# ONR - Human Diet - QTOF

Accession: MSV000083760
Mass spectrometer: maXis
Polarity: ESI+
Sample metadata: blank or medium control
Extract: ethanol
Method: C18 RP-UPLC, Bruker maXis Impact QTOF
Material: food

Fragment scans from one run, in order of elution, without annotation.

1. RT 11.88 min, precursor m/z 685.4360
685.436  100

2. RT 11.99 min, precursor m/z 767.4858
120.967  14
164.008  19
184.073  100
185.080  7
195.003  65
573.486  10
574.493  6
595.472  5
603.534  12
625.514  16
626.524  8
629.547  6
723.490  6
767.482  17

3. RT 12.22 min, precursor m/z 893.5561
538.238  2
539.243  100
540.244  37
541.248  6
542.224  3
583.229  4
614.246  3
615.256  25
616.260  11
617.265  3
893.555  35

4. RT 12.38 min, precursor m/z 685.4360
683.570  4
685.433  100

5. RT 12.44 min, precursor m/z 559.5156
556.505  5
559.516  100

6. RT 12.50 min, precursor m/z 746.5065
93.071  6
167.981  20
263.237  5
306.278  6
603.540  75
604.536  25
605.543  8
606.536  5
703.468  5
709.378  21
746.508  100

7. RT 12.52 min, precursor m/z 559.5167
181.086  5
237.111  6
557.436  8
559.518  100

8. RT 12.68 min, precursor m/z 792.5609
146.982  10
164.008  17
184.074  100
195.005  10
198.975  21
629.551  10
651.532  11
661.541  7
730.474  10
749.495  10
789.468  15
789.519  12
790.464  13
792.573  14

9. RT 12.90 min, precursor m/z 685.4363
683.459  5
685.435  100

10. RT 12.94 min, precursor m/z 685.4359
123.040  5
683.355  5
683.442  7
685.435  100

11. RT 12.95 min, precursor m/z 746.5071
167.980  13
185.991  6
226.024  3
442.262  3
573.478  3
603.534  38
604.539  14
605.533  3
703.455  4
707.498  3
709.382  10
710.378  3
746.504  100

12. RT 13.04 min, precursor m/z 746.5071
95.088  3
123.113  3
167.980  13
185.991  4
226.023  4
267.270  3
306.281  3
337.273  3
341.306  3
603.536  45
604.540  16
605.539  7
709.379  6
746.506  100

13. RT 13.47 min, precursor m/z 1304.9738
622.029  28
683.946  17
684.951  5
685.947  14
701.961  100
702.971  13
703.962  46
711.960  31
713.955  10
1304.974  21

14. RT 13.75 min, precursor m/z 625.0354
393.971  2
455.988  2
475.995  2
477.991  4
540.006  11
558.018  4
622.029  100
623.032  17

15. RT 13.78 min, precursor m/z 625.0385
455.989  2
475.994  2
477.990  4
540.006  11
558.017  4
622.029  100
623.032  16
